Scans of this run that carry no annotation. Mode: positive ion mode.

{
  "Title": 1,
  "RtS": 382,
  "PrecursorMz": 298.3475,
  "mass_to_charge": [122.0053, 158.1895, 165.9762, 180.1838, 183.1138, 185.1418, 186.2225, 186.9221, 197.1393, 201.1264, 211.1248, 212.1420, 213.1252, 230.0763, 234.8802, 238.1608, 267.0013, 298.3495],
  "rel_int": [8.5, 17.3, 60.5, 10.0, 9.1, 10.4, 10.2, 9.0, 7.7, 6.1, 7.9, 5.8, 6.6, 7.9, 6.3, 5.3, 5.7, 100.0]
}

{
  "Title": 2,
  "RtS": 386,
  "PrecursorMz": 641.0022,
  "mass_to_charge": [115.0854, 135.0774, 168.1117, 255.1174, 255.2271, 301.0854, 313.2656, 318.2277, 365.1357, 366.1503, 398.1523, 433.1283, 448.9914, 531.4269, 562.0096, 602.0241, 608.2779, 640.9929],
  "rel_int": [59.2, 34.8, 48.8, 35.8, 64.2, 31.3, 44.8, 30.8, 50.7, 37.8, 36.3, 36.8, 42.8, 32.3, 38.3, 100.0, 36.8, 58.7]
}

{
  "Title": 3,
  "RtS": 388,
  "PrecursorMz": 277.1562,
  "mass_to_charge": [100.9898, 121.0343, 149.0218, 157.0551, 167.0317, 167.1047, 247.0170, 248.1345, 270.0356],
  "rel_int": [9.9, 10.8, 100.0, 13.4, 10.9, 18.3, 8.8, 9.4, 10.4]
}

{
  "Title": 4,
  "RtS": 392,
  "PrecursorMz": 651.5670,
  "mass_to_charge": [107.0815, 115.0603, 115.0861, 116.0676, 197.0761, 221.1086, 237.2182, 299.0578, 333.2502, 333.2903, 345.1795, 351.2953, 352.2914, 353.2849, 369.3112, 520.8032, 533.5965, 543.1776],
  "rel_int": [14.6, 12.2, 100.0, 21.8, 13.6, 13.5, 15.5, 14.5, 13.8, 23.4, 13.5, 23.6, 29.7, 12.8, 38.4, 15.9, 16.6, 13.1]
}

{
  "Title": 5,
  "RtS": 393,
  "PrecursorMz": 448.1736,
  "mass_to_charge": [152.1068, 159.0769, 179.0694, 190.1227, 197.0224, 206.9772, 219.1349, 237.9264, 287.0945, 296.1417, 317.1803, 319.2200, 330.8263, 332.1708, 341.2323, 404.1849, 405.1780, 424.2582],
  "rel_int": [12.5, 10.9, 16.1, 9.7, 11.7, 10.1, 15.4, 10.8, 11.4, 12.5, 11.9, 11.2, 14.0, 10.0, 19.0, 100.0, 13.6, 11.7]
}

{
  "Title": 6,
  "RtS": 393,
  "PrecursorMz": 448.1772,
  "mass_to_charge": [117.0874, 147.0784, 232.0377, 238.1378, 241.1923, 277.1333, 288.9858, 308.1947, 309.1812, 313.1491, 341.2435, 351.1960, 361.1590, 404.1842, 405.1830],
  "rel_int": [12.9, 8.7, 5.0, 11.3, 10.9, 11.8, 8.7, 6.0, 7.1, 14.0, 6.9, 6.5, 4.1, 100.0, 9.5]
}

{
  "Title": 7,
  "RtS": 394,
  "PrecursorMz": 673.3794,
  "mass_to_charge": [101.0663, 129.0568, 155.0717, 173.0812, 174.1304, 175.1074, 199.0905, 211.1313, 217.1084, 218.1093, 255.1584, 256.1578, 273.1667, 379.2102, 573.2897, 611.3538, 629.3592, 673.3716],
  "rel_int": [13.4, 22.5, 16.7, 100.0, 13.7, 10.2, 10.0, 13.7, 24.2, 12.5, 25.7, 10.6, 11.3, 17.7, 11.4, 11.8, 16.5, 14.3]
}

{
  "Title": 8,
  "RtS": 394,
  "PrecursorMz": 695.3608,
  "mass_to_charge": [105.0294, 111.1126, 115.0813, 116.0708, 133.0274, 133.0851, 157.1200, 218.1194, 259.1643, 261.1583, 277.0869, 353.1789, 377.3081, 406.1968, 407.2092, 533.1067, 574.3047, 695.3625],
  "rel_int": [1.3, 1.3, 1.3, 1.2, 1.6, 1.2, 1.5, 1.1, 1.7, 1.2, 1.1, 1.1, 2.7, 1.6, 1.2, 1.3, 1.4, 100.0]
}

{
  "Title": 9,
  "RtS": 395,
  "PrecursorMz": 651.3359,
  "mass_to_charge": [115.0842, 116.0668, 137.0900, 237.2350, 309.1742, 309.2834, 315.0351, 319.2337, 325.0934, 351.3109, 352.2817, 353.3000, 369.3099, 503.2785, 543.1772, 592.1579, 611.3583, 651.3425],
  "rel_int": [12.4, 6.0, 7.2, 5.2, 5.3, 5.3, 6.7, 5.4, 7.0, 16.9, 8.6, 6.5, 20.1, 5.3, 6.8, 5.7, 5.6, 100.0]
}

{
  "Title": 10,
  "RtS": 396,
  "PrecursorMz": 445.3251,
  "mass_to_charge": [113.0574, 115.0722, 119.0567, 142.0464, 155.0125, 157.0203, 157.1183, 242.1943, 259.0450, 273.0602, 331.1559, 361.1527, 382.2003, 383.2067, 388.0195, 388.8126, 400.2206, 404.1885],
  "rel_int": [42.2, 40.5, 34.6, 26.1, 30.4, 32.0, 48.4, 23.2, 24.2, 38.6, 19.9, 22.2, 34.0, 35.9, 30.7, 21.9, 18.3, 100.0]
}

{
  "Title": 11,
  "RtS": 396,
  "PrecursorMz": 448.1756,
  "mass_to_charge": [118.1322, 125.9837, 151.0701, 151.1438, 174.8922, 175.1097, 191.1023, 197.1124, 209.1336, 214.1275, 216.0564, 321.1588, 332.1601, 349.2145, 404.1786, 404.2248, 407.1964, 448.1748],
  "rel_int": [6.3, 8.0, 8.4, 7.0, 6.2, 5.6, 5.9, 6.0, 6.1, 10.0, 6.9, 6.3, 5.1, 4.5, 32.2, 8.7, 4.5, 100.0]
}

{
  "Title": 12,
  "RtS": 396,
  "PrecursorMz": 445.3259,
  "mass_to_charge": [109.0840, 117.0891, 122.0990, 155.0125, 173.1066, 184.0444, 210.0695, 227.9560, 228.0717, 233.1731, 251.1555, 272.0680, 273.0560, 274.1448, 382.2026, 383.2005, 404.1869, 429.2303],
  "rel_int": [21.0, 21.0, 17.1, 74.7, 23.3, 33.1, 22.0, 16.9, 23.9, 38.6, 17.3, 21.2, 22.2, 22.9, 64.3, 27.1, 100.0, 18.8]
}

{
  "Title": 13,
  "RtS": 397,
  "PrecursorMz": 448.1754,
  "mass_to_charge": [163.0001, 179.0091, 189.1221, 232.0418, 246.1898, 248.1572, 291.2080, 323.2341, 326.0560, 341.1809, 373.1720, 382.1248, 404.1839, 405.1914, 413.2646, 414.1586, 417.2580, 448.1775],
  "rel_int": [7.2, 8.4, 6.0, 10.0, 9.2, 7.1, 6.6, 7.4, 7.8, 7.3, 9.4, 7.2, 100.0, 12.3, 6.1, 6.4, 6.5, 85.7]
}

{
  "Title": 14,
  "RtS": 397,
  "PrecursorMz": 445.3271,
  "mass_to_charge": [99.0806, 115.0775, 127.1453, 155.0146, 184.0365, 213.1132, 228.0682, 232.0417, 256.0710, 267.0482, 272.0578, 273.0521, 309.2175, 382.2039, 385.1704, 404.0421, 404.1861, 404.2413],
  "rel_int": [6.2, 7.3, 11.2, 30.8, 6.2, 8.1, 9.3, 8.5, 6.0, 6.1, 10.5, 6.2, 7.1, 8.7, 12.0, 5.9, 100.0, 6.2]
}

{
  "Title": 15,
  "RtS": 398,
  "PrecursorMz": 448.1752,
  "mass_to_charge": [117.0864, 131.0886, 131.1107, 151.0740, 171.0897, 173.1333, 174.1320, 179.0107, 182.0699, 191.1444, 192.1407, 236.1229, 300.0457, 309.2307, 404.1851, 405.1850, 406.1776, 448.1767],
  "rel_int": [2.8, 3.9, 2.8, 5.0, 2.9, 24.3, 4.6, 3.1, 3.6, 3.5, 3.0, 3.1, 6.0, 3.2, 51.7, 10.8, 4.3, 100.0]
}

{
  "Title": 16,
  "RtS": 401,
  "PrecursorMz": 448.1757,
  "mass_to_charge": [100.0818, 162.1094, 172.0798, 173.1271, 179.0129, 188.1517, 216.1054, 241.1931, 260.1164, 295.1413, 306.1708, 306.6806, 327.2362, 366.9761, 380.1846, 399.2270, 404.1860, 405.1852],
  "rel_int": [44.4, 32.6, 40.6, 57.1, 30.7, 39.4, 34.1, 100.0, 30.7, 32.6, 64.4, 75.1, 34.5, 36.0, 36.8, 35.6, 78.5, 72.8]
}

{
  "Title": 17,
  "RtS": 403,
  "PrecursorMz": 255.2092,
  "mass_to_charge": [118.0707, 131.0813, 132.0898, 137.0579, 143.0810, 173.1306, 174.1368, 185.1313, 194.0690, 203.9231, 211.1394],
  "rel_int": [10.4, 100.0, 14.5, 9.3, 18.9, 57.9, 11.7, 19.4, 10.6, 10.0, 4.8]
}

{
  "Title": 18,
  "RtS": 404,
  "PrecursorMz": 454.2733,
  "mass_to_charge": [133.0639, 161.0919, 162.0887, 193.0865, 206.9789, 218.0583, 237.9014, 239.1392, 240.1450, 246.1005, 263.1402, 281.1267, 312.1479, 325.2212, 327.2279, 334.1640, 348.3535, 375.1760],
  "rel_int": [7.4, 14.8, 8.8, 15.8, 13.8, 21.2, 13.5, 100.0, 7.2, 11.3, 10.1, 12.1, 8.0, 9.6, 12.9, 15.8, 15.9, 11.6]
}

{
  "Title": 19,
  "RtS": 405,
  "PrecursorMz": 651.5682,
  "mass_to_charge": [111.1136, 114.0399, 115.0829, 116.0695, 133.0940, 141.0614, 159.0720, 213.0586, 272.1425, 336.2436, 351.3033, 352.2788, 369.3017, 393.2039, 397.3291, 532.9424, 649.4323, 651.5651],
  "rel_int": [12.4, 12.4, 43.0, 28.2, 12.0, 17.1, 13.2, 12.3, 12.6, 20.2, 42.5, 21.7, 100.0, 12.0, 17.7, 11.7, 13.3, 51.4]
}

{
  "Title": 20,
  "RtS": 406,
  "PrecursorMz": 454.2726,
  "mass_to_charge": [105.0536, 155.0056, 161.0963, 188.1367, 192.1322, 238.1047, 239.1422, 240.1446, 241.8678, 267.0950, 281.1504, 341.2019, 396.4865, 417.1368],
  "rel_int": [2.8, 4.4, 14.6, 4.9, 4.9, 15.2, 100.0, 23.1, 2.7, 4.7, 5.9, 5.7, 6.2, 5.7]
}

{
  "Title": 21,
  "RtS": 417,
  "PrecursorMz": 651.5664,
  "mass_to_charge": [115.0638, 115.0857, 133.0970, 158.0850, 159.0744, 163.0691, 190.1190, 237.2235, 347.1923, 348.1989, 351.3028, 352.2919, 369.3160, 370.3073, 372.2988, 387.3205, 428.2285, 651.5597],
  "rel_int": [15.0, 35.3, 15.5, 10.6, 18.3, 18.4, 10.7, 10.1, 100.0, 31.7, 52.0, 30.3, 40.4, 29.2, 11.0, 23.3, 10.5, 30.4]
}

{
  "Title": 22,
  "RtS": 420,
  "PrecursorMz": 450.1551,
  "mass_to_charge": [106.0642, 107.0458, 123.0968, 135.0786, 147.1106, 165.0867, 167.9915, 199.1094, 255.1674, 260.0198, 260.1656, 269.1481, 316.0807, 323.2195, 325.2099, 359.1594, 394.0992, 450.1562],
  "rel_int": [15.6, 23.4, 8.8, 100.0, 6.9, 11.3, 7.4, 25.0, 7.1, 16.5, 6.9, 7.9, 16.7, 7.9, 15.8, 12.5, 9.1, 17.3]
}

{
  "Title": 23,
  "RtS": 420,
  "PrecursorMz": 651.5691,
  "mass_to_charge": [98.0613, 113.0725, 115.0844, 121.0958, 159.0776, 248.7913, 297.2911, 311.2766, 347.1916, 348.1696, 348.1991, 351.2701, 351.2993, 352.2840, 369.3075, 387.3213, 397.3453, 651.5629],
  "rel_int": [5.6, 5.7, 48.5, 5.9, 8.6, 6.0, 5.5, 6.0, 100.0, 12.1, 22.9, 11.8, 41.7, 18.5, 26.6, 16.1, 14.0, 17.9]
}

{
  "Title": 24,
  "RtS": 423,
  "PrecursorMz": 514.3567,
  "mass_to_charge": [97.0657, 115.0557, 117.0872, 175.1249, 233.1723, 254.2491, 255.1459, 313.2002, 331.2104, 349.3254, 359.1926, 389.2502, 399.1407, 445.2887, 447.2936, 448.2941, 505.3293, 511.1985],
  "rel_int": [17.6, 15.1, 48.9, 20.3, 37.4, 14.8, 14.9, 21.2, 37.3, 15.1, 14.3, 100.0, 18.6, 14.2, 42.8, 30.1, 18.9, 25.9]
}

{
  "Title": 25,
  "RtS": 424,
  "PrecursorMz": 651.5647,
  "mass_to_charge": [107.0849, 115.0854, 116.0664, 116.0874, 141.0629, 226.1115, 236.2414, 237.2149, 333.2845, 347.1948, 351.3036, 352.2831, 369.3120, 370.2640, 370.3113, 387.3188, 397.3533, 651.5605],
  "rel_int": [19.9, 100.0, 21.7, 14.3, 25.9, 15.9, 14.4, 33.1, 52.0, 65.0, 59.6, 49.3, 55.6, 19.4, 40.5, 56.7, 27.9, 37.3]
}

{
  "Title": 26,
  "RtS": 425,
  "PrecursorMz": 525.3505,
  "mass_to_charge": [117.0892, 164.9288, 175.1378, 186.1269, 203.1043, 227.2387, 232.9847, 233.1716, 244.0418, 249.1082, 331.1983, 389.2527, 390.2571, 447.3329, 448.3076, 459.8136, 523.3492, 525.3508],
  "rel_int": [4.8, 3.6, 4.1, 4.1, 6.0, 4.2, 3.6, 3.5, 3.4, 4.2, 3.5, 6.6, 4.0, 4.5, 6.6, 3.9, 3.6, 100.0]
}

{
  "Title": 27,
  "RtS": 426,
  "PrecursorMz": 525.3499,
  "mass_to_charge": [115.0713, 155.0848, 185.1697, 188.1433, 213.1642, 221.0349, 310.7105, 311.0833, 328.0647, 337.1544, 372.2450, 382.2087, 389.2513, 447.2864, 448.2965, 489.3640, 523.3604, 525.3502],
  "rel_int": [4.7, 4.5, 4.4, 4.4, 4.5, 5.0, 6.2, 4.3, 4.2, 4.0, 4.0, 4.4, 4.3, 4.5, 5.0, 3.9, 3.9, 100.0]
}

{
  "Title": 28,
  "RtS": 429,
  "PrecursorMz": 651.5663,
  "mass_to_charge": [115.0849, 116.0588, 133.0946, 189.0386, 237.2194, 285.2351, 325.1785, 333.2950, 334.2925, 347.1913, 351.2989, 352.2861, 369.3018, 370.3058, 387.3176, 397.3466, 556.6249, 651.5571],
  "rel_int": [100.0, 7.6, 13.8, 5.9, 12.2, 5.7, 6.9, 11.0, 5.9, 15.0, 40.4, 14.6, 25.1, 7.0, 10.1, 6.0, 5.9, 12.4]
}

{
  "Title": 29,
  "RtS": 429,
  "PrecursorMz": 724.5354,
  "mass_to_charge": [102.0633, 162.0845, 180.0877, 307.2602, 315.3124, 343.2206, 344.2267, 359.1893, 377.1960, 395.2148, 420.2777, 423.2399, 429.2585, 488.2203, 661.4184, 706.5231, 707.5251, 724.5327],
  "rel_int": [26.6, 14.3, 12.0, 12.0, 9.2, 29.4, 9.6, 16.9, 14.0, 11.8, 10.4, 10.1, 10.1, 9.7, 11.5, 29.7, 23.6, 100.0]
}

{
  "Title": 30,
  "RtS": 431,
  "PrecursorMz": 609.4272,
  "mass_to_charge": [133.0826, 141.0898, 167.9907, 191.1036, 210.1490, 245.0660, 258.2250, 259.2433, 287.2290, 305.1893, 305.2465, 306.1466, 306.2480, 307.2027, 308.1518, 308.2067, 326.1884, 591.4102],
  "rel_int": [2.9, 2.8, 2.6, 2.8, 3.0, 3.3, 5.6, 10.5, 4.9, 8.1, 8.6, 3.0, 2.9, 100.0, 3.2, 23.3, 3.0, 3.1]
}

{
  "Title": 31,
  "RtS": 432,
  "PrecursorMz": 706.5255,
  "mass_to_charge": [95.0837, 97.1022, 115.0347, 115.0851, 137.0651, 162.0761, 163.0822, 180.0876, 343.2094, 395.3340, 442.1860, 453.2216, 563.4789, 656.3528, 671.4765, 688.4941, 703.5580, 706.5164],
  "rel_int": [20.6, 17.5, 15.5, 14.7, 20.6, 33.0, 15.3, 29.6, 20.9, 18.9, 16.0, 15.2, 16.3, 22.1, 14.7, 23.2, 19.2, 100.0]
}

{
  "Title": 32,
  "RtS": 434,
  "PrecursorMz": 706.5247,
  "mass_to_charge": [115.0828, 129.1008, 138.0543, 149.0971, 162.0738, 163.0747, 202.9379, 378.2986, 395.3186, 396.3129, 480.6869, 588.0058, 644.0118, 658.8935, 688.5106, 689.5115, 703.5504, 706.5166],
  "rel_int": [10.2, 11.0, 10.8, 13.1, 100.0, 10.3, 9.4, 10.6, 20.1, 17.5, 11.1, 9.5, 20.9, 13.5, 10.0, 13.1, 12.4, 51.5]
}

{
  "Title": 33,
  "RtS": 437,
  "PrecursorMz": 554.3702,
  "mass_to_charge": [123.1133, 175.1017, 231.1389, 233.1674, 283.2675, 291.2108, 313.1950, 331.2041, 340.3169, 341.3329, 427.3374, 447.2789, 491.2972, 495.3338, 497.2825, 505.3328, 551.8856, 554.3711],
  "rel_int": [2.2, 1.9, 1.7, 1.7, 2.0, 2.9, 2.9, 3.1, 5.8, 1.7, 2.2, 2.4, 1.9, 1.7, 5.6, 2.7, 1.7, 100.0]
}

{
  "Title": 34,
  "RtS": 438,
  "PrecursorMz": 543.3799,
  "mass_to_charge": [115.0674, 117.0863, 117.1209, 175.1277, 233.1713, 255.1581, 265.1159, 331.2077, 371.2343, 387.2274, 389.2531, 390.2542, 429.2828, 445.2795, 446.2943, 447.2907, 503.3077, 505.3370],
  "rel_int": [21.2, 29.1, 12.5, 20.1, 18.6, 35.7, 12.7, 56.9, 15.5, 15.1, 27.0, 23.6, 27.3, 12.6, 20.9, 100.0, 17.3, 51.0]
}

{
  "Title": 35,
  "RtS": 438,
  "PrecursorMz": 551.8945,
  "mass_to_charge": [117.0885, 165.0782, 186.1263, 194.1502, 233.1756, 255.1562, 277.2150, 281.1708, 283.2620, 284.1961, 302.2055, 306.1300, 340.3167, 341.3219, 379.1846, 379.2610, 389.2518, 505.3290],
  "rel_int": [35.6, 28.0, 37.1, 30.5, 47.3, 32.0, 32.7, 36.7, 64.4, 31.3, 31.6, 27.6, 44.0, 39.3, 60.4, 40.7, 84.7, 100.0]
}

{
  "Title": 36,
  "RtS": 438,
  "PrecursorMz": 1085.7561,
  "mass_to_charge": [291.2101, 299.2863, 323.1900, 354.2686, 375.3189, 451.2745, 493.0086, 518.2571, 666.6564, 696.5259, 697.5582, 712.4400, 713.4241, 751.5569, 764.6876, 983.3823, 1083.5692, 1085.7581],
  "rel_int": [6.5, 5.3, 4.1, 4.4, 3.6, 3.9, 4.1, 3.7, 8.1, 3.7, 4.9, 4.8, 3.8, 4.6, 4.2, 4.6, 3.9, 100.0]
}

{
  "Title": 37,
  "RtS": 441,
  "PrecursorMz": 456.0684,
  "mass_to_charge": [148.0188, 175.0316, 179.9930, 181.9975, 191.9952, 192.9988, 207.0031, 208.0099, 240.0806, 255.0953, 256.1092, 257.1126, 272.0513, 273.0568, 289.0809, 290.0829, 291.0758, 312.9956],
  "rel_int": [28.2, 9.4, 51.5, 16.0, 17.6, 19.9, 100.0, 18.3, 13.9, 37.9, 11.2, 15.8, 16.5, 12.0, 76.2, 15.7, 11.4, 14.6]
}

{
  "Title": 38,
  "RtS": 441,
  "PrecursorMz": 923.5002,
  "mass_to_charge": [195.0045, 213.1356, 235.2023, 304.2628, 331.2200, 336.1957, 349.0038, 394.2154, 435.2111, 530.1959, 553.2870, 633.4502, 644.0099, 735.2575, 902.5039, 921.5011, 921.9803, 923.4930],
  "rel_int": [6.3, 5.3, 5.8, 5.7, 7.8, 6.2, 16.0, 8.0, 5.2, 5.5, 6.0, 7.5, 7.8, 6.2, 8.0, 5.5, 8.8, 100.0]
}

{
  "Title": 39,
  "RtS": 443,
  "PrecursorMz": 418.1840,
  "mass_to_charge": [96.9238, 105.0659, 141.1153, 146.9963, 167.9921, 173.1289, 191.1425, 191.9562, 234.1142, 241.1938, 252.1443, 253.1566, 305.1856, 318.0540, 319.2561, 357.2016, 378.2488, 418.1803],
  "rel_int": [13.5, 10.2, 11.2, 9.9, 9.5, 9.9, 100.0, 8.6, 11.9, 9.5, 8.5, 8.0, 7.0, 7.8, 7.9, 8.0, 9.8, 47.9]
}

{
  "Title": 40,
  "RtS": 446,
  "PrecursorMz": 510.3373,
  "mass_to_charge": [121.0654, 135.0782, 167.9862, 168.9884, 191.1404, 192.1419, 203.0979, 219.1142, 234.1320, 239.1426, 249.1069, 285.1236, 295.2104, 296.2112, 319.7869, 343.1984, 344.2054, 508.3245],
  "rel_int": [13.5, 17.9, 9.4, 10.8, 100.0, 8.0, 7.8, 11.4, 9.4, 43.7, 9.1, 6.7, 23.3, 16.8, 14.0, 20.8, 9.6, 7.1]
}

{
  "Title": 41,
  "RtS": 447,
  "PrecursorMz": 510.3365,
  "mass_to_charge": [99.0419, 145.0471, 153.0871, 191.1412, 191.2110, 192.1456, 200.1206, 203.1019, 219.1748, 223.0966, 239.1435, 261.1270, 309.2285, 343.2009, 343.2565, 379.1759, 421.1428, 438.2847],
  "rel_int": [10.2, 29.1, 11.1, 100.0, 11.2, 11.2, 10.9, 10.3, 10.6, 12.3, 15.9, 10.3, 13.3, 22.9, 12.1, 10.6, 10.2, 10.2]
}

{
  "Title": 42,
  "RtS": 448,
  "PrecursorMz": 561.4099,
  "mass_to_charge": [95.0846, 105.0662, 108.0671, 108.0846, 115.0725, 117.0899, 157.1195, 175.1392, 233.1627, 239.0856, 239.1399, 240.1403, 242.1845, 259.1684, 343.2049, 344.2073, 386.1968, 559.3683],
  "rel_int": [15.1, 33.1, 20.3, 15.3, 33.7, 41.2, 22.4, 21.7, 20.6, 15.4, 100.0, 48.2, 14.8, 14.4, 66.9, 41.8, 14.0, 21.4]
}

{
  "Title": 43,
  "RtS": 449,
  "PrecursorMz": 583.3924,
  "mass_to_charge": [115.0743, 117.0867, 118.0890, 135.0753, 149.1360, 164.9241, 253.1500, 313.1966, 351.3066, 389.2518, 429.2844, 447.2914, 448.2903, 505.3373, 535.3043, 558.0150, 580.8925, 583.3915],
  "rel_int": [2.8, 3.9, 2.2, 4.1, 2.2, 2.1, 2.3, 4.8, 2.2, 8.6, 3.1, 3.4, 2.4, 2.4, 2.4, 5.1, 2.1, 100.0]
}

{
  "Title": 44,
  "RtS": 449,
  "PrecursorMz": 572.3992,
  "mass_to_charge": [117.0901, 157.1251, 175.1301, 233.1687, 291.1564, 313.1947, 331.2036, 371.2387, 389.2495, 390.2641, 445.2757, 447.2900, 505.3328, 506.3359, 546.3605, 561.3528, 563.3755, 564.3759],
  "rel_int": [68.9, 13.1, 25.8, 22.2, 13.3, 30.1, 52.1, 19.6, 62.3, 12.1, 22.6, 100.0, 59.1, 20.4, 14.1, 22.3, 37.4, 12.5]
}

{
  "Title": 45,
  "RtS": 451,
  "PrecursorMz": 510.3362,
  "mass_to_charge": [105.0578, 153.0917, 175.1118, 187.1132, 191.1067, 191.1404, 192.1419, 210.0728, 224.1435, 228.0816, 239.1413, 265.1574, 265.2047, 282.1536, 343.2007, 343.2511, 344.2229, 359.2090],
  "rel_int": [4.8, 11.1, 5.5, 6.2, 5.2, 100.0, 17.1, 7.6, 5.3, 6.3, 13.9, 12.0, 4.9, 4.7, 17.8, 6.0, 7.4, 6.3]
}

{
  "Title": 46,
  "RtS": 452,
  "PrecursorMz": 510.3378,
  "mass_to_charge": [105.0678, 161.0974, 166.1226, 191.1421, 192.1462, 200.0974, 217.1598, 239.1418, 248.2076, 265.1566, 267.1251, 281.1520, 284.1536, 295.1958, 343.2072, 344.2130, 403.7895, 415.2489],
  "rel_int": [11.9, 10.9, 7.0, 100.0, 22.6, 9.4, 7.1, 40.3, 7.7, 12.3, 9.3, 9.6, 6.8, 10.0, 47.2, 9.9, 6.5, 7.0]
}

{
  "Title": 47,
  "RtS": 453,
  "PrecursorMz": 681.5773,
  "mass_to_charge": [115.0839, 116.0660, 116.0860, 141.0656, 142.0506, 158.0813, 333.2924, 351.2961, 352.2890, 353.2848, 369.3064, 370.3129, 377.3120, 387.3087, 387.3346, 396.3344, 679.4052, 681.5851],
  "rel_int": [100.0, 26.2, 13.1, 12.1, 12.2, 11.0, 19.8, 83.2, 47.1, 11.3, 81.0, 15.1, 11.1, 13.6, 11.2, 13.7, 25.0, 79.5]
}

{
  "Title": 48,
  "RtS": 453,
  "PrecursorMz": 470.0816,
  "mass_to_charge": [95.0846, 136.0178, 136.1129, 159.1103, 167.9896, 168.0838, 188.0306, 188.0541, 193.9890, 194.0147, 203.9979, 207.0060, 221.0164, 228.0900, 264.2350, 269.1051, 303.0948, 311.2989],
  "rel_int": [17.3, 13.1, 54.6, 26.6, 26.8, 15.6, 16.8, 12.7, 17.5, 18.4, 12.2, 14.3, 29.9, 20.6, 12.0, 13.9, 100.0, 14.8]
}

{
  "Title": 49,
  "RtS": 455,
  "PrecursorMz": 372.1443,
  "mass_to_charge": [121.1026, 133.0975, 165.9767, 166.9816, 167.9916, 184.9766, 191.1196, 191.1448, 224.1076, 260.0160, 261.0163, 262.0142, 285.0146, 285.2237, 316.0814, 317.0865, 370.3030, 372.1429],
  "rel_int": [8.8, 7.5, 5.6, 4.7, 8.1, 6.8, 7.2, 9.3, 7.4, 27.5, 10.1, 3.7, 5.8, 4.9, 100.0, 15.6, 7.5, 94.5]
}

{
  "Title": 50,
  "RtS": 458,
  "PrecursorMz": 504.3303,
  "mass_to_charge": [163.1050, 190.1216, 200.1501, 208.1311, 236.1304, 254.1426, 255.2051, 264.1900, 289.1963, 290.2039, 307.1919, 332.1817, 333.1825, 388.2456, 392.2032, 444.3074, 445.3163, 504.3307],
  "rel_int": [4.9, 9.2, 5.0, 12.3, 17.7, 13.6, 8.5, 6.1, 19.9, 11.9, 4.8, 6.5, 6.8, 7.0, 9.7, 23.8, 13.7, 100.0]
}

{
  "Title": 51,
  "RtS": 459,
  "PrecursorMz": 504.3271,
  "mass_to_charge": [190.1190, 191.1053, 198.0950, 218.1208, 236.1295, 249.1062, 254.1359, 255.2147, 289.1997, 289.2558, 301.2180, 305.1715, 333.1866, 335.2036, 392.1978, 393.2102, 444.3019, 504.3230],
  "rel_int": [14.7, 8.0, 8.6, 8.2, 26.0, 7.1, 19.0, 7.4, 9.1, 6.7, 6.9, 14.0, 13.0, 10.2, 19.3, 7.9, 53.1, 100.0]
}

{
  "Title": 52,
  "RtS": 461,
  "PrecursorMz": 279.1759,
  "mass_to_charge": [103.0515, 105.0680, 106.0754, 124.0109, 133.0619, 135.0669, 137.1273, 151.0730, 156.0656, 165.0493, 167.9927, 175.1460, 179.9866, 181.8241, 181.9885, 197.0076, 202.0435, 219.0534],
  "rel_int": [15.7, 73.0, 14.7, 10.7, 100.0, 8.6, 4.0, 8.6, 9.4, 8.1, 56.0, 11.9, 21.6, 7.9, 12.8, 10.4, 9.1, 9.2]
}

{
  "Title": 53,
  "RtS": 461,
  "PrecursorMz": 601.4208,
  "mass_to_charge": [99.0824, 117.0910, 157.1215, 175.1304, 233.1723, 331.2100, 389.2500, 390.2530, 429.2746, 447.2926, 448.2937, 449.2973, 505.3358, 506.3397, 543.3763, 545.3687, 563.3754, 564.3828],
  "rel_int": [26.6, 63.8, 21.7, 46.7, 44.8, 38.5, 91.3, 28.6, 21.8, 80.9, 18.3, 18.4, 100.0, 22.4, 28.7, 18.1, 37.1, 23.0]
}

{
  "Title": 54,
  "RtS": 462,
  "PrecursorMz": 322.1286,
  "mass_to_charge": [95.0835, 107.0696, 117.0477, 119.0830, 121.0997, 122.1042, 123.0106, 136.0195, 166.9840, 167.9912, 168.9957, 169.9943, 189.1572, 192.1813, 218.1929, 272.2452, 304.1357, 322.1272],
  "rel_int": [3.6, 2.3, 3.1, 3.7, 2.7, 2.3, 3.2, 2.9, 21.1, 100.0, 10.1, 2.9, 2.3, 2.6, 2.3, 2.4, 3.0, 37.3]
}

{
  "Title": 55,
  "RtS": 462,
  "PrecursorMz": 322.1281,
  "mass_to_charge": [95.0842, 135.0136, 135.1161, 136.0338, 148.0268, 166.9861, 167.9425, 167.9919, 168.0213, 168.9953, 169.9904, 192.1816, 245.1894, 252.1863, 273.2562, 320.1678, 320.3310, 322.1266],
  "rel_int": [3.8, 4.4, 3.1, 2.7, 5.2, 7.4, 2.2, 100.0, 4.0, 19.4, 2.7, 6.3, 2.4, 3.0, 3.3, 3.3, 3.5, 21.2]
}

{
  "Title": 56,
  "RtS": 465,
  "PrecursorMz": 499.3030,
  "mass_to_charge": [97.1013, 135.0228, 136.0248, 159.0674, 173.0834, 195.1059, 199.9679, 201.9569, 211.1456, 222.0042, 222.1255, 228.2331, 241.0345, 253.2047, 295.2056, 333.1407, 387.2240, 499.3041],
  "rel_int": [8.1, 8.9, 7.0, 7.5, 9.6, 9.1, 13.8, 7.7, 8.8, 7.4, 7.6, 8.7, 7.5, 7.2, 11.3, 7.1, 9.9, 100.0]
}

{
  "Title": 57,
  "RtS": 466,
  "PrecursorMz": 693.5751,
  "mass_to_charge": [115.0851, 116.0687, 137.0655, 158.0976, 160.0773, 240.2337, 309.2791, 359.3040, 377.3105, 378.2982, 395.3266, 396.3294, 549.5029, 551.5041, 690.5516, 691.3192, 691.4240, 693.5804],
  "rel_int": [100.0, 28.1, 23.7, 22.4, 19.8, 27.9, 26.5, 45.0, 49.3, 32.9, 61.5, 35.0, 40.2, 24.7, 31.8, 97.1, 19.3, 41.8]
}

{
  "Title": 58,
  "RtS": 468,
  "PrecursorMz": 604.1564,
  "mass_to_charge": [167.9901, 176.1004, 216.1371, 224.0983, 228.0817, 256.1685, 270.1776, 271.1890, 299.0288, 302.1513, 321.2024, 330.2718, 339.2329, 355.0948, 357.2574, 437.1705, 438.1778, 439.1628],
  "rel_int": [13.5, 12.5, 7.8, 6.9, 9.5, 23.1, 6.9, 22.2, 63.2, 6.8, 11.4, 6.8, 7.5, 7.5, 8.0, 100.0, 24.5, 8.3]
}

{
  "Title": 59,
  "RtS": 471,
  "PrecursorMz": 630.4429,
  "mass_to_charge": [99.0777, 108.0856, 117.0904, 118.0946, 233.1714, 313.1950, 331.2040, 389.2476, 390.2581, 429.2853, 447.2914, 448.2943, 505.3327, 506.3184, 512.1655, 563.3827, 564.3843, 621.4189],
  "rel_int": [37.6, 26.6, 77.5, 25.5, 38.6, 25.5, 50.9, 87.8, 31.5, 23.8, 100.0, 35.8, 87.8, 25.5, 38.8, 81.1, 38.2, 37.5]
}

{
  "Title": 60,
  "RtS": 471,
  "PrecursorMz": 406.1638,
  "mass_to_charge": [133.1370, 145.0564, 155.0834, 165.0586, 167.9963, 171.0266, 179.1061, 199.1400, 210.0404, 237.0820, 239.1777, 240.1806, 277.1470, 295.1551, 301.1191, 360.3274, 364.2648, 390.3725],
  "rel_int": [14.9, 22.1, 36.6, 11.5, 100.0, 11.5, 17.8, 16.9, 12.3, 16.1, 76.8, 25.4, 12.8, 12.2, 10.3, 15.2, 15.8, 10.6]
}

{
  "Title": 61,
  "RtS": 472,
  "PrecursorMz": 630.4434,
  "mass_to_charge": [117.0887, 157.1158, 175.1319, 233.1720, 273.1657, 313.1927, 331.2065, 389.2473, 390.2484, 447.2974, 448.2975, 503.3231, 505.3384, 506.3380, 563.3731, 564.3802, 621.4232, 622.4142],
  "rel_int": [89.6, 29.5, 66.3, 40.8, 16.0, 43.7, 42.3, 100.0, 28.6, 92.3, 34.3, 16.8, 56.7, 17.7, 41.0, 28.0, 37.3, 24.0]
}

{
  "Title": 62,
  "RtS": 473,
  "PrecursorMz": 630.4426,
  "mass_to_charge": [117.0909, 157.1167, 173.0882, 175.1304, 233.1742, 291.2067, 313.1958, 371.2419, 389.2458, 447.2954, 448.2940, 503.3237, 505.3404, 506.3355, 561.3536, 563.3764, 564.3869, 621.4161],
  "rel_int": [32.1, 21.7, 19.6, 47.4, 44.6, 25.4, 26.4, 21.1, 91.2, 100.0, 37.9, 21.7, 42.3, 35.9, 21.8, 52.8, 26.8, 42.7]
}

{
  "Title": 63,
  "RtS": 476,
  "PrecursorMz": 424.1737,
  "mass_to_charge": [155.0840, 156.0880, 167.9922, 168.9934, 169.9887, 183.1138, 184.1161, 197.1303, 239.1787, 240.1812, 406.1640, 422.3040],
  "rel_int": [47.1, 9.8, 100.0, 7.9, 4.1, 13.2, 3.6, 3.5, 61.4, 12.9, 3.9, 6.0]
}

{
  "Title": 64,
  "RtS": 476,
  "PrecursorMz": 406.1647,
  "mass_to_charge": [136.0190, 155.0848, 155.1124, 156.0909, 158.1030, 167.9923, 168.9982, 169.0287, 169.9858, 182.1072, 183.1182, 198.1348, 210.1274, 225.0374, 232.1496, 239.1779, 240.1835, 360.1935],
  "rel_int": [7.4, 39.3, 6.6, 10.6, 3.9, 100.0, 8.0, 6.2, 3.7, 6.2, 18.6, 3.9, 5.0, 4.0, 4.6, 68.9, 20.4, 3.9]
}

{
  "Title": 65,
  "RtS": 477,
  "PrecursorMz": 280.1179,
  "mass_to_charge": [95.0879, 124.0191, 134.0979, 137.0083, 167.9907, 168.9921, 169.9860, 200.1326, 201.0504, 202.0530, 236.1397, 280.1150],
  "rel_int": [7.1, 3.4, 4.9, 4.0, 100.0, 12.2, 14.5, 3.6, 3.9, 3.5, 2.8, 4.8]
}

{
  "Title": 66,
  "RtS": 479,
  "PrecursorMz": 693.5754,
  "mass_to_charge": [115.0836, 116.0682, 123.1151, 133.0941, 159.0757, 183.1185, 216.1095, 267.1251, 359.3039, 377.3148, 378.3077, 395.3206, 396.3179, 413.3320, 549.4730, 550.4932, 690.5375, 693.5761],
  "rel_int": [100.0, 42.2, 18.4, 18.8, 16.8, 14.4, 12.7, 12.0, 12.2, 76.2, 28.8, 41.8, 24.2, 11.7, 21.2, 37.9, 23.0, 44.9]
}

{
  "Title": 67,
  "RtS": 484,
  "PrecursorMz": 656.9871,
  "mass_to_charge": [115.0873, 117.0896, 175.1302, 233.1741, 253.1845, 313.1963, 331.1880, 351.3014, 371.2431, 389.2511, 447.2944, 504.3468, 505.3296, 506.3360, 561.3625, 563.3894, 621.4148, 654.5757],
  "rel_int": [19.5, 79.0, 68.2, 38.2, 15.5, 24.1, 17.8, 16.8, 16.8, 100.0, 72.7, 14.5, 89.7, 23.2, 24.6, 34.7, 27.1, 18.9]
}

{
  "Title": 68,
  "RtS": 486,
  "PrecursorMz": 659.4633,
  "mass_to_charge": [115.0704, 117.0894, 175.1317, 233.1707, 255.1523, 313.2017, 331.2071, 343.2063, 389.2491, 390.2600, 447.2907, 448.2986, 505.3361, 506.3316, 563.3750, 603.4208, 621.4187, 622.4270],
  "rel_int": [20.1, 100.0, 43.7, 23.7, 18.2, 25.4, 28.4, 28.2, 89.0, 25.9, 91.7, 20.4, 63.6, 14.9, 24.0, 14.2, 29.0, 24.5]
}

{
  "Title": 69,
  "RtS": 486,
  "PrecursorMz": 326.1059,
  "mass_to_charge": [107.0836, 165.9759, 166.9824, 167.0534, 199.1935, 199.9647, 200.9662, 201.9580, 242.2486, 243.2519, 256.2511, 324.3194],
  "rel_int": [2.4, 26.1, 28.2, 2.5, 2.1, 100.0, 11.0, 16.4, 17.8, 3.6, 2.2, 5.4]
}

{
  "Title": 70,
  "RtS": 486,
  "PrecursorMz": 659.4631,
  "mass_to_charge": [105.0730, 117.0899, 157.1239, 175.1343, 233.1705, 313.1965, 343.2007, 389.2526, 390.2631, 447.2941, 487.3172, 503.3313, 505.3325, 563.3738, 564.3788, 565.3868, 621.4238, 622.4354],
  "rel_int": [16.3, 46.1, 15.5, 26.8, 25.1, 18.5, 76.0, 63.2, 15.6, 100.0, 16.8, 19.9, 39.4, 68.2, 24.6, 18.1, 18.3, 19.9]
}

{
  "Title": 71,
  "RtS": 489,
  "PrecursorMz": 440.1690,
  "mass_to_charge": [125.0543, 130.8757, 155.0864, 167.9926, 168.0910, 168.9956, 171.0794, 205.1618, 239.1755, 240.1804, 247.2079, 255.1206, 263.2053, 267.1932, 327.2043, 384.2332, 399.8024, 406.1566],
  "rel_int": [5.8, 6.2, 26.5, 100.0, 8.5, 6.0, 12.6, 5.4, 32.1, 12.4, 7.2, 6.3, 5.6, 5.5, 6.9, 6.8, 6.3, 8.5]
}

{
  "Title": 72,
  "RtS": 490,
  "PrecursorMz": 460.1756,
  "mass_to_charge": [107.0795, 130.0710, 159.0783, 161.0980, 189.1246, 195.0795, 197.0944, 209.0971, 237.1268, 238.1297, 239.1255, 316.1313, 356.1117, 382.1298, 404.1110, 405.1150, 406.1159, 460.1771],
  "rel_int": [4.0, 2.9, 7.5, 4.3, 44.5, 5.1, 5.4, 9.0, 100.0, 34.7, 3.8, 3.1, 4.7, 3.7, 37.7, 19.9, 6.4, 11.6]
}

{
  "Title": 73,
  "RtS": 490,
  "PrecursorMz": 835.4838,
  "mass_to_charge": [139.0006, 142.0587, 142.9491, 177.1660, 246.1255, 307.1512, 361.1230, 435.1531, 506.3102, 660.2996, 665.4302, 667.5466, 668.5635, 682.9140, 689.5442, 735.3503, 832.5341, 835.4810],
  "rel_int": [4.4, 4.2, 5.4, 5.3, 6.1, 5.8, 5.1, 4.9, 4.2, 5.3, 4.2, 14.0, 4.8, 5.3, 14.6, 5.0, 4.2, 100.0]
}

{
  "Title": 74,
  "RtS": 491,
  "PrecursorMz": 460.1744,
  "mass_to_charge": [105.0677, 157.1000, 179.9946, 181.0621, 189.1237, 190.1283, 195.1087, 197.0962, 235.1431, 237.1258, 238.0694, 238.1293, 293.1864, 321.1827, 351.1770, 404.1076, 405.1138, 460.1714],
  "rel_int": [7.5, 7.4, 6.4, 7.1, 48.1, 13.4, 7.1, 13.7, 8.7, 100.0, 8.7, 36.2, 6.5, 6.8, 7.3, 38.7, 12.4, 38.8]
}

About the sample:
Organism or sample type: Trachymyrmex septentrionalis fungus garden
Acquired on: maXis
Extract: DCM:MeOH 2:1
Method: C18 UHPLC, maXis Q-TOF ESI
Material: fungus garden
Project: 20180213 NSF FGA metadata MassIVE
Keywords: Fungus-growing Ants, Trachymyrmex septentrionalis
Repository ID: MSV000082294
